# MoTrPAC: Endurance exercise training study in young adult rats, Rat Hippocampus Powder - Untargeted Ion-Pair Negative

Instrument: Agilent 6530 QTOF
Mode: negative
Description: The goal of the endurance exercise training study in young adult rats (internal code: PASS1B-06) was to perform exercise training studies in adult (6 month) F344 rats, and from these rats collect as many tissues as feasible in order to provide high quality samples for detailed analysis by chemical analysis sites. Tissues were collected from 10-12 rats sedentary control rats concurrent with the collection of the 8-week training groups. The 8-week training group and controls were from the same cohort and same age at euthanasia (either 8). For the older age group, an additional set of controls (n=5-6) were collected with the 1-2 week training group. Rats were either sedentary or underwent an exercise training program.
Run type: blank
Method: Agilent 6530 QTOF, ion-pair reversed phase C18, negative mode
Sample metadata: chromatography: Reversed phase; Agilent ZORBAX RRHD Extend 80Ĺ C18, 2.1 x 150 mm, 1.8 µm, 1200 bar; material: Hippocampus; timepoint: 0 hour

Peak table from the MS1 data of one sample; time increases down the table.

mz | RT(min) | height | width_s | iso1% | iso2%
719.986 | 16.59 | 8.1e2 | 47 | - | -
459.328 | 16.60 | 1.5e3 | 7 | 36 | -
807.621 | 16.60 | 1.0e3 | 17 | - | -
568.323 | 16.60 | 9.3e2 | 9 | - | -
572.312 | 16.64 | 1.1e3 | 14 | 51 | -
828.791 | 16.64 | 8.3e2 | 44 | - | -
824.606 | 16.65 | 1.2e3 | 83 | - | -
925.583 | 16.65 | 7.7e2 | 9 | - | -
884.615 | 16.67 | 9.8e2 | 11 | - | -
912.764 | 16.67 | 8.4e2 | 48 | - | -
932.528 | 16.69 | 8.3e2 | 9 | - | -
763.541 | 16.72 | 1.5e3 | 8 | - | -
496.308 | 16.72 | 1.0e3 | 27 | - | -
869.573 | 16.74 | 7.5e2 | 14 | - | -
908.786 | 16.74 | 7.4e2 | 7 | - | -
842.005 | 16.74 | 7.4e2 | 21 | - | -
410.161 | 16.75 | 1.2e3 | 12 | - | -
865.593 | 16.75 | 8.3e2 | 13 | - | -
415.325 | 16.77 | 1.2e3 | 7 | - | -
760.002 | 16.77 | 1.2e3 | 17 | - | -
730.545 | 16.77 | 8.3e2 | 10 | - | -
782.554 | 16.77 | 7.6e2 | 28 | - | -
768.924 | 16.79 | 1.2e3 | 22 | - | -
580.116 | 16.80 | 1.5e3 | 8 | - | -
352.245 | 16.80 | 8.8e2 | 22 | - | -
719.987 | 16.80 | 8.7e2 | 12 | - | -
346.294 | 16.80 | 8.5e2 | 15 | - | -
869.066 | 16.80 | 8.2e2 | 30 | - | -
570.329 | 16.80 | 7.5e2 | 19 | - | -
419.237 | 16.82 | 8.5e2 | 28 | - | -
62.985 | 16.82 | 7.8e2 | 8 | - | -
747.565 | 16.84 | 9.2e2 | 11 | - | -
607.892 | 16.84 | 9.0e2 | 13 | - | -
836.619 | 16.84 | 7.4e2 | 36 | - | -
470.033 | 16.85 | 9.4e2 | 12 | - | -
817.579 | 16.85 | 9.3e2 | 24 | - | -
853.903 | 16.85 | 9.0e2 | 9 | - | -
627.550 | 16.85 | 8.5e2 | 21 | - | -
884.601 | 16.87 | 1.4e3 | 13 | - | -
928.559 | 16.87 | 1.3e3 | 27 | - | -
175.981 | 16.87 | 1.0e3 | 28 | - | -
369.299 | 16.87 | 9.6e2 | 11 | - | -
484.281 | 16.89 | 1.1e3 | 8 | - | -
750.069 | 16.89 | 9.8e2 | 10 | - | -
419.240 | 16.89 | 9.5e2 | 10 | - | -
771.901 | 16.89 | 8.9e2 | 12 | - | -
484.276 | 16.90 | 1.2e3 | 12 | - | -
870.563 | 16.90 | 1.1e3 | 36 | - | -
715.037 | 16.90 | 7.7e2 | 20 | - | -
722.957 | 16.92 | 7.4e2 | 11 | - | -
223.020 | 16.94 | 8.4e2 | 17 | - | -
667.431 | 16.95 | 8.5e2 | 33 | - | -
744.602 | 16.97 | 8.5e2 | 21 | - | -
620.200 | 17.00 | 1.5e3 | 10 | - | -
561.485 | 17.00 | 1.3e3 | 9 | - | -
820.554 | 17.02 | 1.6e3 | 41 | - | -
705.176 | 17.02 | 8.4e2 | 6 | - | -
613.559 | 17.04 | 2.0e3 | 9 | 53 | -
617.224 | 17.04 | 1.8e3 | 9 | - | -
538.196 | 17.04 | 1.5e3 | 9 | - | -
895.769 | 17.04 | 1.4e3 | 5 | 53 | -
753.523 | 17.04 | 1.1e3 | 6 | - | -
756.500 | 17.04 | 1.1e3 | 7 | - | -
1011.860 | 17.04 | 8.0e2 | 6 | - | -
799.762 | 17.04 | 7.4e2 | 6 | - | -
611.276 | 17.05 | 1.5e3 | 7 | - | -
1029.873 | 17.05 | 1.4e3 | 11 | 82 | 61
696.253 | 17.05 | 1.1e3 | 8 | - | -
699.228 | 17.05 | 9.1e2 | 9 | - | -
825.604 | 17.05 | 7.7e2 | 43 | - | -
465.175 | 17.07 | 1.4e3 | 9 | - | -
693.278 | 17.07 | 9.7e2 | 10 | - | -
572.311 | 17.10 | 1.1e3 | 10 | - | -
747.614 | 17.10 | 9.7e2 | 20 | - | -
565.906 | 17.10 | 9.7e2 | 14 | - | -
468.283 | 17.10 | 8.6e2 | 8 | - | -
536.224 | 17.10 | 7.4e2 | 7 | - | -
817.583 | 17.14 | 9.7e2 | 9 | - | -
731.544 | 17.14 | 7.9e2 | 11 | - | -
703.596 | 17.14 | 7.5e2 | 15 | - | -
958.614 | 17.15 | 1.2e3 | 11 | 60 | -
545.282 | 17.15 | 1.1e3 | 13 | - | -
496.306 | 17.15 | 7.4e2 | 18 | - | -
765.956 | 17.17 | 8.0e2 | 9 | - | -
580.116 | 17.20 | 1.1e3 | 12 | - | -
932.543 | 17.20 | 1.0e3 | 13 | - | -
383.317 | 17.20 | 7.9e2 | 8 | - | -
349.984 | 17.20 | 7.9e2 | 6 | - | -
741.646 | 17.22 | 1.3e3 | 22 | - | -
705.577 | 17.22 | 8.9e2 | 6 | - | -
1005.002 | 17.22 | 8.2e2 | 25 | - | -
863.564 | 17.22 | 7.4e2 | 10 | - | -
848.569 | 17.24 | 9.6e2 | 14 | - | -
925.507 | 17.24 | 7.7e2 | 13 | - | -
782.564 | 17.25 | 1.3e3 | 10 | - | -
768.931 | 17.25 | 7.7e2 | 16 | - | -
820.560 | 17.27 | 1.5e3 | 6 | - | -
818.597 | 17.27 | 1.2e3 | 10 | - | -
783.084 | 17.29 | 8.2e2 | 23 | - | -
844.979 | 17.29 | 7.4e2 | 17 | - | -
825.606 | 17.30 | 1.6e3 | 11 | - | -
817.574 | 17.30 | 1.0e3 | 16 | - | -
854.565 | 17.30 | 7.6e2 | 12 | - | -
747.617 | 17.34 | 1.5e3 | 9 | - | -
915.600 | 17.34 | 9.0e2 | 19 | - | -
751.546 | 17.35 | 1.1e3 | 11 | - | -
857.532 | 17.35 | 9.0e2 | 19 | - | -
901.582 | 17.35 | 8.4e2 | 23 | - | -
1098.516 | 17.35 | 7.8e2 | 11 | - | -
981.957 | 17.35 | 7.6e2 | 18 | - | -
793.584 | 17.37 | 1.2e3 | 24 | - | -
62.987 | 17.37 | 8.5e2 | 17 | - | -
834.585 | 17.39 | 1.1e3 | 14 | - | -
627.564 | 17.39 | 8.7e2 | 7 | - | -
888.577 | 17.39 | 8.0e2 | 17 | - | -
742.644 | 17.39 | 7.9e2 | 15 | - | -
1074.486 | 17.39 | 7.7e2 | 10 | - | -
743.641 | 17.40 | 8.4e2 | 15 | - | -
805.565 | 17.42 | 1.3e3 | 9 | - | -
